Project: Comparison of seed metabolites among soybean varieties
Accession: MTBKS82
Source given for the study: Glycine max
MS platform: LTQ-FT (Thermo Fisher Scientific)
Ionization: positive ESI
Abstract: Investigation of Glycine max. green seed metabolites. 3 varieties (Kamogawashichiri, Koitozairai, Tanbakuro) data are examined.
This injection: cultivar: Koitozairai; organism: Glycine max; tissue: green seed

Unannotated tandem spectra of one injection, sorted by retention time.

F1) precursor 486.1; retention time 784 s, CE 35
|peak_mz|abundance (%)|
|---|---|
|324.1|11|
|323.1|100|
|305.0|6|
|146.1|9|

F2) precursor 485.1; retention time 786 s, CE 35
|peak_mz|abundance (%)|
|---|---|
|323.1|100|
|305.2|6|
|146.1|14|

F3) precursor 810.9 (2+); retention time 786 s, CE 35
|peak_mz|abundance (%)|
|---|---|
|1222.6|6|
|1221.5|6|
|1165.6|12|
|1164.6|21|
|1066.6|4|
|1065.4|7|
|994.5|5|
|793.4|8|
|788.2|17|
|737.7|19|
|736.6|100|
|727.8|7|
|723.1|6|
|722.4|10|
|680.6|28|
|679.9|36|
|667.2|5|
|666.2|17|

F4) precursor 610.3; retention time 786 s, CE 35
|peak_mz|abundance (%)|
|---|---|
|578.3|9|
|577.4|25|
|450.2|4|
|449.3|23|
|448.3|88|
|437.2|4|
|436.2|15|
|434.3|3|
|399.4|4|
|398.3|26|
|397.2|100|
|368.3|8|
|366.4|5|
|365.2|10|
|348.1|4|
|236.4|7|
|195.1|14|
|174.1|3|

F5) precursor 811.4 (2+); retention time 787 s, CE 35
|peak_mz|abundance (%)|
|---|---|
|1222.8|9|
|1221.7|12|
|1165.5|18|
|1164.6|23|
|1066.6|8|
|1065.6|13|
|994.5|10|
|793.2|18|
|788.1|27|
|738.1|15|
|737.1|85|
|736.4|100|
|727.9|9|
|722.7|25|
|681.0|17|
|680.2|95|
|666.1|21|
|308.2|7|

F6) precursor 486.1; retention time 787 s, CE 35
|peak_mz|abundance (%)|
|---|---|
|324.1|10|
|323.1|100|
|305.0|6|
|146.2|9|

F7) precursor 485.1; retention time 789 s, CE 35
|peak_mz|abundance (%)|
|---|---|
|323.1|100|
|305.0|7|
|146.2|14|

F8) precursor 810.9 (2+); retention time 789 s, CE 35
|peak_mz|abundance (%)|
|---|---|
|1223.6|4|
|1222.7|5|
|1221.7|8|
|1165.7|8|
|1164.6|17|
|1066.5|4|
|1065.6|7|
|994.5|4|
|793.7|8|
|788.1|13|
|737.6|17|
|736.6|100|
|728.0|5|
|723.3|6|
|722.6|10|
|681.1|13|
|680.2|56|
|666.1|16|

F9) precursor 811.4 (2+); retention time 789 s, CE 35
|peak_mz|abundance (%)|
|---|---|
|1222.6|7|
|1221.6|8|
|1165.6|13|
|1164.6|17|
|1066.6|5|
|1065.6|8|
|994.6|5|
|793.5|7|
|788.1|19|
|737.6|19|
|736.6|100|
|727.7|6|
|723.4|4|
|722.6|14|
|681.1|14|
|680.1|51|
|666.6|10|
|665.8|9|

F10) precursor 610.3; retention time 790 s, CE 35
|peak_mz|abundance (%)|
|---|---|
|593.5|3|
|591.4|3|
|578.3|9|
|577.4|23|
|450.4|3|
|449.3|23|
|448.3|100|
|436.3|11|
|399.4|3|
|398.3|22|
|397.3|93|
|396.4|7|
|395.3|5|
|368.2|11|
|366.3|3|
|365.3|12|
|236.1|8|
|195.1|13|

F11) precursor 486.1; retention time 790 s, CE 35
|peak_mz|abundance (%)|
|---|---|
|324.1|12|
|323.1|100|
|305.1|5|
|146.1|10|

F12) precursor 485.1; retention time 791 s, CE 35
|peak_mz|abundance (%)|
|---|---|
|323.1|100|
|305.0|7|
|146.1|13|

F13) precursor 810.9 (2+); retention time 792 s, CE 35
|peak_mz|abundance (%)|
|---|---|
|1222.7|6|
|1221.6|9|
|1165.6|12|
|1164.6|15|
|1065.5|10|
|994.5|4|
|794.0|4|
|793.2|9|
|789.3|4|
|788.2|14|
|737.6|13|
|736.7|100|
|722.6|17|
|681.5|5|
|680.6|31|
|679.9|32|
|666.8|9|
|665.9|11|

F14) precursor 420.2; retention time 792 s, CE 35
|peak_mz|abundance (%)|
|---|---|
|407.7|21|
|403.3|13|
|402.2|100|
|401.1|10|
|385.3|17|
|384.3|50|
|367.0|7|
|359.2|10|
|358.2|17|
|350.3|6|
|270.6|8|
|257.3|7|
|256.5|6|
|250.0|7|
|240.2|7|
|193.3|6|
|156.2|20|
|145.2|13|

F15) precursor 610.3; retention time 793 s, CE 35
|peak_mz|abundance (%)|
|---|---|
|593.4|3|
|592.4|3|
|578.3|7|
|577.4|19|
|450.3|3|
|449.3|23|
|448.3|91|
|437.3|3|
|436.2|16|
|399.4|4|
|398.4|22|
|397.3|100|
|395.3|3|
|368.3|11|
|366.3|6|
|365.3|14|
|236.3|9|
|195.1|16|

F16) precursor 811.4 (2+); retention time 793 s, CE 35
|peak_mz|abundance (%)|
|---|---|
|1222.6|4|
|1221.6|6|
|1166.7|5|
|1165.6|10|
|1164.6|19|
|1065.5|8|
|793.7|5|
|789.0|5|
|788.1|20|
|737.6|20|
|736.6|100|
|728.1|5|
|727.4|4|
|722.7|15|
|681.1|15|
|680.1|55|
|666.5|9|
|665.9|9|

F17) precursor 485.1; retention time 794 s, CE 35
|peak_mz|abundance (%)|
|---|---|
|323.1|100|
|305.0|7|
|146.1|13|

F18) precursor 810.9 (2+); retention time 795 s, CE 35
|peak_mz|abundance (%)|
|---|---|
|1222.7|8|
|1221.5|14|
|1165.6|17|
|1164.6|30|
|1066.6|8|
|1065.6|9|
|994.5|10|
|794.1|9|
|793.2|11|
|788.2|28|
|737.1|98|
|736.4|100|
|727.9|10|
|723.6|8|
|722.7|20|
|681.1|21|
|680.1|88|
|666.1|32|

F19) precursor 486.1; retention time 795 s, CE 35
|peak_mz|abundance (%)|
|---|---|
|324.2|10|
|323.1|100|
|305.0|6|
|146.1|9|

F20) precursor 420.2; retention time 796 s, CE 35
|peak_mz|abundance (%)|
|---|---|
|412.3|11|
|407.5|11|
|403.3|35|
|402.2|81|
|401.2|12|
|391.4|14|
|387.2|9|
|385.1|15|
|384.2|100|
|358.2|29|
|296.4|9|
|273.3|11|
|271.3|16|
|205.4|23|
|204.7|9|
|156.5|25|
|145.0|15|
|127.1|9|

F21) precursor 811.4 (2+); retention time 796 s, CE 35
|peak_mz|abundance (%)|
|---|---|
|1222.7|8|
|1221.7|14|
|1165.6|19|
|1164.5|31|
|1065.5|12|
|794.1|10|
|793.2|13|
|789.0|10|
|788.0|26|
|738.1|11|
|737.1|95|
|736.4|79|
|728.2|13|
|722.7|20|
|681.0|14|
|680.1|100|
|666.6|19|
|666.0|17|

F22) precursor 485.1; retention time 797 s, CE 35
|peak_mz|abundance (%)|
|---|---|
|323.1|100|
|305.0|7|
|146.1|15|

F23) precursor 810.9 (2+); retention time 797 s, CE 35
|peak_mz|abundance (%)|
|---|---|
|1222.7|8|
|1221.6|9|
|1166.6|5|
|1165.7|10|
|1164.6|18|
|1066.6|4|
|1065.6|5|
|994.6|4|
|793.3|7|
|788.6|9|
|787.8|7|
|737.6|23|
|736.7|100|
|722.9|17|
|681.0|10|
|680.1|49|
|666.5|15|
|665.8|9|

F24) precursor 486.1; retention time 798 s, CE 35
|peak_mz|abundance (%)|
|---|---|
|324.2|12|
|323.0|100|
|305.0|5|
|146.1|9|

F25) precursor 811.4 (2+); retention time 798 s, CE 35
|peak_mz|abundance (%)|
|---|---|
|1222.6|5|
|1221.6|6|
|1165.6|9|
|1164.7|15|
|1065.6|7|
|793.2|6|
|788.9|5|
|788.2|16|
|738.2|5|
|737.5|17|
|736.7|100|
|727.7|5|
|723.2|5|
|722.5|11|
|681.1|16|
|680.1|52|
|667.1|5|
|666.1|14|

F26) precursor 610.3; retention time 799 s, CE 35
|peak_mz|abundance (%)|
|---|---|
|592.4|4|
|591.4|4|
|578.3|9|
|577.3|21|
|449.2|22|
|448.2|100|
|437.3|3|
|436.2|13|
|398.3|24|
|397.3|92|
|396.4|7|
|395.2|4|
|368.3|13|
|366.3|6|
|365.2|13|
|236.2|8|
|195.2|17|
|174.3|3|

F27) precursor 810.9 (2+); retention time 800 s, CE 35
|peak_mz|abundance (%)|
|---|---|
|1222.7|5|
|1221.7|9|
|1165.6|11|
|1164.6|20|
|1066.6|5|
|1065.4|8|
|994.5|6|
|793.8|7|
|792.9|5|
|788.7|9|
|788.0|13|
|737.7|16|
|736.7|100|
|728.1|4|
|722.6|16|
|681.0|16|
|680.1|61|
|666.1|14|

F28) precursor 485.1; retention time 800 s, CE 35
|peak_mz|abundance (%)|
|---|---|
|323.1|100|
|305.1|7|
|146.1|19|

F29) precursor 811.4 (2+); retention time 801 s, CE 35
|peak_mz|abundance (%)|
|---|---|
|1222.7|6|
|1221.6|12|
|1165.6|10|
|1164.6|20|
|1065.5|8|
|994.6|6|
|793.6|15|
|789.2|6|
|788.2|19|
|737.6|24|
|736.6|100|
|727.7|5|
|723.1|13|
|722.4|11|
|681.2|16|
|680.2|64|
|667.0|5|
|666.2|20|

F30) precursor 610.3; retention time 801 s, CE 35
|peak_mz|abundance (%)|
|---|---|
|578.3|7|
|577.3|21|
|450.4|4|
|449.2|26|
|448.2|100|
|437.2|4|
|436.3|17|
|434.3|3|
|398.3|22|
|397.4|97|
|396.7|11|
|395.3|5|
|368.3|7|
|366.3|4|
|365.3|15|
|236.2|7|
|195.2|15|
|174.2|3|

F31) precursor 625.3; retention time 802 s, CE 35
|peak_mz|abundance (%)|
|---|---|
|609.6|3|
|608.4|32|
|607.3|100|
|594.4|5|
|593.3|15|
|450.3|2|
|414.4|8|
|413.3|47|
|412.3|2|
|411.4|9|
|396.4|8|
|395.3|16|
|383.8|2|
|381.2|11|
|353.4|2|
|322.0|2|
|294.3|3|
|195.1|5|

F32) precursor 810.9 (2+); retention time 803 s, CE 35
|peak_mz|abundance (%)|
|---|---|
|1222.7|11|
|1221.7|17|
|1166.5|8|
|1165.6|26|
|1164.6|35|
|1066.6|9|
|1065.6|12|
|994.5|8|
|793.1|8|
|788.1|32|
|737.1|100|
|736.4|100|
|727.6|11|
|722.7|32|
|681.4|10|
|680.6|54|
|679.9|56|
|666.1|30|

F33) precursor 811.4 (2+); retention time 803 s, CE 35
|peak_mz|abundance (%)|
|---|---|
|1222.7|10|
|1221.7|10|
|1165.6|15|
|1164.7|30|
|1066.6|10|
|1065.5|12|
|994.6|8|
|793.6|9|
|788.1|23|
|738.1|12|
|737.1|92|
|736.4|100|
|727.8|8|
|722.6|25|
|681.2|20|
|680.2|89|
|666.7|15|
|665.9|16|

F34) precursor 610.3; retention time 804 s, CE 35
|peak_mz|abundance (%)|
|---|---|
|592.4|4|
|578.3|9|
|577.3|26|
|449.2|25|
|448.3|97|
|437.3|4|
|436.3|11|
|398.3|24|
|397.2|100|
|395.4|4|
|369.2|4|
|368.2|11|
|366.3|6|
|365.2|13|
|236.2|7|
|224.1|4|
|195.2|14|
|192.3|4|

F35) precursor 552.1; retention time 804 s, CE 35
|peak_mz|abundance (%)|
|---|---|
|535.4|6|
|534.2|14|
|495.0|3|
|463.2|2|
|438.3|3|
|424.2|5|
|423.1|61|
|347.2|3|
|335.1|13|
|334.1|100|
|325.4|4|
|324.2|20|
|318.1|3|
|317.2|5|
|307.2|3|
|306.1|18|
|231.1|9|
|210.2|2|

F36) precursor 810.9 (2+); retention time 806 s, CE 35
|peak_mz|abundance (%)|
|---|---|
|1222.7|7|
|1221.7|8|
|1165.6|11|
|1164.6|19|
|1066.6|5|
|1065.5|9|
|994.5|4|
|793.6|9|
|789.0|4|
|788.1|20|
|737.6|23|
|736.7|100|
|727.7|5|
|723.5|4|
|722.6|18|
|680.6|31|
|679.9|37|
|666.1|19|

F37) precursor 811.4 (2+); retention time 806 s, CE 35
|peak_mz|abundance (%)|
|---|---|
|1221.7|7|
|1166.7|4|
|1165.6|10|
|1164.6|17|
|1066.7|4|
|1065.6|10|
|794.0|5|
|793.2|7|
|788.2|13|
|737.7|15|
|736.7|100|
|727.7|5|
|723.2|9|
|722.5|8|
|681.1|12|
|680.1|50|
|666.7|8|
|665.9|9|

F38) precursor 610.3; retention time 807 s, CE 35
|peak_mz|abundance (%)|
|---|---|
|593.2|3|
|591.3|3|
|578.3|8|
|577.4|27|
|450.3|4|
|449.3|25|
|448.3|100|
|436.3|14|
|398.3|28|
|397.3|94|
|396.3|7|
|395.4|3|
|369.3|3|
|368.3|10|
|366.3|5|
|365.3|11|
|236.2|10|
|195.2|18|

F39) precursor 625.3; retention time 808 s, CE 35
|peak_mz|abundance (%)|
|---|---|
|609.6|2|
|608.4|31|
|607.4|100|
|594.2|2|
|593.2|9|
|576.3|3|
|575.1|3|
|414.3|8|
|413.3|42|
|412.4|2|
|411.5|7|
|396.4|3|
|395.4|12|
|382.5|2|
|381.3|11|
|324.2|3|
|195.0|2|

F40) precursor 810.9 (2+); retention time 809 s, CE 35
|peak_mz|abundance (%)|
|---|---|
|1222.6|6|
|1221.6|9|
|1166.8|4|
|1165.7|15|
|1164.6|20|
|1066.6|5|
|1065.6|11|
|994.5|6|
|793.6|4|
|788.2|22|
|737.7|19|
|736.7|100|
|727.7|5|
|722.8|19|
|681.5|5|
|680.5|39|
|679.8|33|
|666.1|18|

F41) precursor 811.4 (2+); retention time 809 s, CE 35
|peak_mz|abundance (%)|
|---|---|
|1222.7|6|
|1221.6|7|
|1166.6|5|
|1165.6|13|
|1164.6|19|
|1065.5|8|
|994.4|4|
|793.5|9|
|788.9|5|
|788.1|12|
|737.6|20|
|736.6|100|
|728.3|4|
|722.7|18|
|680.6|31|
|679.8|39|
|667.1|4|
|666.1|16|

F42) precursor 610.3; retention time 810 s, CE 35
|peak_mz|abundance (%)|
|---|---|
|592.5|3|
|578.3|7|
|577.3|26|
|450.4|4|
|449.3|23|
|448.3|100|
|436.2|14|
|434.3|3|
|398.3|22|
|397.2|99|
|395.4|3|
|368.2|11|
|366.2|5|
|365.2|14|
|236.2|8|
|224.3|3|
|195.2|16|
|174.1|3|

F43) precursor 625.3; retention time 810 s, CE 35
|peak_mz|abundance (%)|
|---|---|
|609.5|4|
|608.4|36|
|607.3|100|
|594.3|3|
|593.3|12|
|414.2|14|
|413.3|44|
|412.7|8|
|411.4|7|
|396.4|8|
|395.2|10|
|381.3|9|
|354.4|3|
|324.4|2|
|195.2|3|

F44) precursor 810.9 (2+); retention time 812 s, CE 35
|peak_mz|abundance (%)|
|---|---|
|1222.7|10|
|1221.6|13|
|1165.6|19|
|1164.6|30|
|1066.6|7|
|1065.5|13|
|994.5|8|
|793.2|12|
|788.1|25|
|737.1|100|
|736.4|88|
|727.7|7|
|722.6|27|
|681.1|14|
|680.1|96|
|666.8|12|
|666.0|14|
|308.4|7|

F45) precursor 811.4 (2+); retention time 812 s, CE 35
|peak_mz|abundance (%)|
|---|---|
|1222.6|7|
|1221.6|8|
|1166.7|4|
|1165.7|14|
|1164.6|21|
|1065.5|10|
|793.6|5|
|788.1|15|
|737.8|26|
|736.7|100|
|727.7|7|
|723.7|5|
|722.7|19|
|681.1|15|
|680.1|56|
|666.6|8|
|665.9|8|
|308.4|4|

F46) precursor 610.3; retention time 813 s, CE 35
|peak_mz|abundance (%)|
|---|---|
|591.3|3|
|578.4|5|
|577.4|21|
|450.2|5|
|449.3|24|
|448.3|96|
|437.3|3|
|436.1|16|
|399.3|3|
|398.3|28|
|397.3|100|
|396.3|7|
|395.4|5|
|368.3|13|
|366.4|6|
|365.4|13|
|236.2|8|
|195.2|16|

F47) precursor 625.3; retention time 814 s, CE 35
|peak_mz|abundance (%)|
|---|---|
|609.5|5|
|608.4|29|
|607.4|100|
|605.0|2|
|594.5|9|
|593.4|18|
|591.3|3|
|450.4|4|
|448.4|4|
|414.3|15|
|413.2|57|
|411.2|7|
|396.3|5|
|395.3|19|
|381.3|13|
|364.3|3|
|354.2|3|
|195.1|6|

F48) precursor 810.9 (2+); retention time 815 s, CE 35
|peak_mz|abundance (%)|
|---|---|
|1222.6|8|
|1221.6|6|
|1165.6|12|
|1164.5|20|
|1065.5|6|
|994.4|4|
|793.6|8|
|789.0|4|
|788.2|16|
|737.6|21|
|736.6|100|
|727.7|6|
|723.1|9|
|722.5|8|
|681.1|10|
|680.1|63|
|667.3|4|
|666.1|18|

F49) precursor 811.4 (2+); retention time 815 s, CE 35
|peak_mz|abundance (%)|
|---|---|
|1222.7|5|
|1221.7|8|
|1165.7|11|
|1164.6|17|
|1065.6|8|
|994.5|4|
|794.1|4|
|793.2|5|
|789.2|4|
|788.3|18|
|737.6|17|
|736.6|100|
|727.8|5|
|723.1|10|
|722.4|8|
|681.0|8|
|680.1|52|
|666.1|16|

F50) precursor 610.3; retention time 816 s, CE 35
|peak_mz|abundance (%)|
|---|---|
|592.4|4|
|578.3|8|
|577.3|25|
|450.2|5|
|449.3|25|
|448.3|88|
|437.3|3|
|436.3|13|
|398.3|27|
|397.3|100|
|395.4|5|
|369.4|3|
|368.2|10|
|366.3|5|
|365.3|15|
|236.2|8|
|195.2|15|
|192.4|3|

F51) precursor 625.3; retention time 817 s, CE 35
|peak_mz|abundance (%)|
|---|---|
|609.4|3|
|608.4|38|
|607.4|100|
|594.5|5|
|593.4|13|
|534.1|2|
|450.4|3|
|427.0|3|
|414.2|10|
|413.3|58|
|412.5|4|
|411.4|4|
|396.2|6|
|395.4|15|
|381.3|12|
|322.0|4|
|265.1|5|
|195.2|3|

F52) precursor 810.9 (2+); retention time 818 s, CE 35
|peak_mz|abundance (%)|
|---|---|
|1222.6|8|
|1221.6|12|
|1165.6|17|
|1164.6|27|
|1066.6|7|
|1065.6|15|
|994.5|8|
|793.3|19|
|788.1|22|
|738.0|10|
|737.1|78|
|736.5|100|
|727.7|6|
|723.3|9|
|722.4|16|
|680.6|50|
|679.9|54|
|666.0|25|

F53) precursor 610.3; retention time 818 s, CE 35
|peak_mz|abundance (%)|
|---|---|
|578.4|7|
|577.3|25|
|449.3|21|
|448.3|100|
|437.2|5|
|436.2|11|
|413.3|3|
|399.3|4|
|398.3|22|
|397.3|97|
|396.4|7|
|395.4|3|
|368.4|13|
|366.3|5|
|365.2|11|
|236.2|8|
|224.2|3|
|195.1|12|

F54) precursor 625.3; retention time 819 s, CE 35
|peak_mz|abundance (%)|
|---|---|
|608.4|43|
|607.4|100|
|594.5|7|
|593.2|20|
|534.3|3|
|450.4|5|
|448.3|3|
|445.0|3|
|426.9|3|
|414.3|16|
|413.3|68|
|396.4|6|
|395.4|16|
|381.3|11|
|363.2|3|
|265.1|6|
|206.4|3|
|194.9|5|

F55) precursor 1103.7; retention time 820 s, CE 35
|peak_mz|abundance (%)|
|---|---|
|1084.7|10|
|1083.7|22|
|1044.5|27|
|1043.4|28|
|893.5|7|
|892.5|19|
|834.4|6|
|667.3|10|
|666.3|39|
|665.3|100|
|648.5|7|
|647.5|17|
|632.3|9|
|607.3|13|
|504.3|8|
|486.4|19|
|485.3|16|
|339.2|7|

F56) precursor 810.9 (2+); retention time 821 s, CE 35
|peak_mz|abundance (%)|
|---|---|
|1222.7|6|
|1221.7|10|
|1165.6|13|
|1164.6|19|
|1066.5|5|
|1065.5|8|
|794.0|4|
|793.2|8|
|789.1|6|
|788.1|18|
|737.6|17|
|736.7|100|
|723.1|8|
|722.4|9|
|681.1|11|
|680.2|56|
|666.7|10|
|665.9|12|

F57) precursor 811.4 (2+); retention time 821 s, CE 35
|peak_mz|abundance (%)|
|---|---|
|1222.7|6|
|1221.7|8|
|1165.7|14|
|1164.6|19|
|1065.5|8|
|994.6|4|
|793.3|11|
|789.0|5|
|788.1|14|
|737.6|22|
|736.6|100|
|727.8|7|
|722.7|17|
|681.5|6|
|680.9|11|
|680.1|56|
|666.7|8|
|665.9|10|

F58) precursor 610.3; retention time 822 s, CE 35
|peak_mz|abundance (%)|
|---|---|
|578.4|8|
|577.4|24|
|450.3|4|
|449.3|26|
|448.3|87|
|437.4|4|
|436.2|15|
|434.2|3|
|399.3|3|
|398.3|21|
|397.3|100|
|395.4|4|
|368.2|9|
|366.3|4|
|365.2|10|
|336.2|3|
|236.2|7|
|195.1|16|

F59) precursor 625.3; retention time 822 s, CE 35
|peak_mz|abundance (%)|
|---|---|
|608.3|28|
|607.3|100|
|594.4|3|
|593.4|9|
|448.4|3|
|444.9|9|
|436.3|3|
|427.7|7|
|426.8|18|
|414.1|5|
|413.2|57|
|411.3|8|
|396.3|7|
|395.3|12|
|381.4|10|
|363.3|3|
|265.2|17|
|195.2|5|

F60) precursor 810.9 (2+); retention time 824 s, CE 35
|peak_mz|abundance (%)|
|---|---|
|1222.7|5|
|1221.7|7|
|1166.8|5|
|1165.7|9|
|1164.6|21|
|1066.5|5|
|1065.6|9|
|994.5|5|
|793.4|6|
|788.2|13|
|737.6|15|
|736.6|100|
|727.8|6|
|723.2|7|
|722.4|11|
|680.7|21|
|679.9|41|
|666.1|16|

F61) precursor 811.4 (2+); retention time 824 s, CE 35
|peak_mz|abundance (%)|
|---|---|
|1222.6|6|
|1221.7|6|
|1165.6|12|
|1164.6|17|
|1066.7|5|
|1065.5|7|
|793.3|9|
|788.2|16|
|737.7|19|
|736.6|100|
|727.8|5|
|723.7|4|
|722.7|15|
|681.5|5|
|680.6|26|
|679.8|37|
|667.1|4|
|666.1|14|

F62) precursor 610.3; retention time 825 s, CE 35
|peak_mz|abundance (%)|
|---|---|
|593.4|3|
|592.4|4|
|578.3|8|
|577.3|29|
|450.3|4|
|449.3|30|
|448.3|95|
|436.3|14|
|398.3|23|
|397.3|100|
|396.4|9|
|395.3|6|
|368.2|10|
|366.3|5|
|365.3|11|
|236.2|9|
|224.2|4|
|195.1|16|

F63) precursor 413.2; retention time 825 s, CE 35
|peak_mz|abundance (%)|
|---|---|
|396.0|3|
|395.0|100|
|377.2|29|
|376.6|3|
|359.4|3|
|346.2|5|
|344.0|14|
|307.1|8|
|275.2|4|
|251.1|2|
|205.3|3|
|163.1|3|

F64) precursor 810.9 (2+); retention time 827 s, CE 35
|peak_mz|abundance (%)|
|---|---|
|1222.7|8|
|1221.6|15|
|1166.7|10|
|1165.6|23|
|1164.6|28|
|1066.6|10|
|1065.6|12|
|793.3|12|
|788.6|15|
|787.9|18|
|738.0|10|
|737.1|100|
|736.4|75|
|727.7|9|
|722.6|26|
|681.0|20|
|680.1|92|
|666.1|31|

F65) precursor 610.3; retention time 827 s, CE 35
|peak_mz|abundance (%)|
|---|---|
|592.4|3|
|578.4|8|
|577.3|22|
|450.2|3|
|449.3|22|
|448.3|97|
|436.2|11|
|399.3|4|
|398.3|26|
|397.2|100|
|395.3|4|
|369.3|3|
|368.2|12|
|366.3|4|
|365.3|14|
|236.2|8|
|195.1|15|
|174.3|3|

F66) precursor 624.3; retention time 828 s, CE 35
|peak_mz|abundance (%)|
|---|---|
|608.4|11|
|607.2|100|
|601.6|4|
|593.5|8|
|592.9|3|
|546.5|3|
|516.3|5|
|448.4|4|
|445.0|6|
|444.4|9|
|438.2|4|
|426.8|19|
|413.3|49|
|411.3|9|
|395.3|14|
|381.3|7|
|265.2|30|
|195.2|4|

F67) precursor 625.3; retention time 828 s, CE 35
|peak_mz|abundance (%)|
|---|---|
|615.6|28|
|608.4|42|
|607.4|100|
|606.7|27|
|594.3|5|
|593.2|17|
|589.1|4|
|534.3|5|
|516.5|5|
|444.7|18|
|426.9|13|
|426.2|5|
|414.4|15|
|413.2|61|
|411.2|7|
|395.4|17|
|381.3|10|
|265.2|26|

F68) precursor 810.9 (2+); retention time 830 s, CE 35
|peak_mz|abundance (%)|
|---|---|
|1222.6|5|
|1221.7|7|
|1166.6|3|
|1165.6|10|
|1164.6|17|
|1066.7|3|
|1065.8|5|
|994.5|4|
|793.6|6|
|788.1|13|
|737.7|13|
|736.7|100|
|723.5|4|
|722.5|10|
|681.1|9|
|680.1|50|
|666.6|12|
|665.8|10|

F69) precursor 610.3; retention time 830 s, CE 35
|peak_mz|abundance (%)|
|---|---|
|592.3|3|
|578.3|9|
|577.4|24|
|450.3|5|
|449.3|22|
|448.2|96|
|436.3|11|
|399.3|4|
|398.3|25|
|397.3|100|
|396.7|11|
|395.4|3|
|369.3|3|
|368.3|9|
|366.3|5|
|365.3|11|
|236.3|8|
|195.1|16|

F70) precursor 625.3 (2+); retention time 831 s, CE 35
|peak_mz|abundance (%)|
|---|---|
|903.5|7|
|615.6|9|
|608.4|38|
|607.4|100|
|606.8|31|
|601.9|7|
|593.5|28|
|444.9|14|
|444.2|6|
|426.8|33|
|414.3|12|
|413.3|49|
|412.6|7|
|411.2|9|
|395.4|16|
|381.2|14|
|266.2|8|
|265.2|32|

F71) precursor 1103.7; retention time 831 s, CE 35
|peak_mz|abundance (%)|
|---|---|
|1084.8|14|
|1083.7|18|
|1045.5|8|
|1044.4|27|
|1043.5|34|
|893.4|6|
|892.6|7|
|745.5|5|
|667.5|10|
|666.5|46|
|665.4|100|
|647.5|25|
|633.4|7|
|607.3|8|
|504.2|7|
|486.3|12|
|485.4|22|
|339.3|8|

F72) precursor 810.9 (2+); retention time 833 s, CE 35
|peak_mz|abundance (%)|
|---|---|
|1221.6|9|
|1166.6|5|
|1165.6|8|
|1164.7|23|
|1066.5|5|
|1065.6|9|
|794.0|5|
|793.2|8|
|788.2|16|
|737.7|24|
|736.6|100|
|727.7|6|
|723.0|9|
|722.4|9|
|680.6|38|
|679.8|34|
|667.2|5|
|666.1|17|

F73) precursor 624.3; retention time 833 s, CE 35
|peak_mz|abundance (%)|
|---|---|
|610.5|3|
|608.4|7|
|607.3|100|
|606.0|6|
|601.7|7|
|593.4|11|
|592.4|3|
|516.5|3|
|444.8|23|
|426.9|35|
|426.1|11|
|413.3|49|
|411.4|8|
|409.4|6|
|395.3|20|
|381.3|6|
|265.2|64|
|247.1|11|

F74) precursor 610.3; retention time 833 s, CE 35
|peak_mz|abundance (%)|
|---|---|
|592.4|3|
|578.4|6|
|577.4|19|
|450.4|3|
|449.3|23|
|448.3|93|
|436.2|12|
|399.4|4|
|398.2|22|
|397.2|100|
|395.3|4|
|368.1|10|
|366.2|7|
|365.2|14|
|337.3|4|
|336.4|3|
|236.3|7|
|195.1|15|
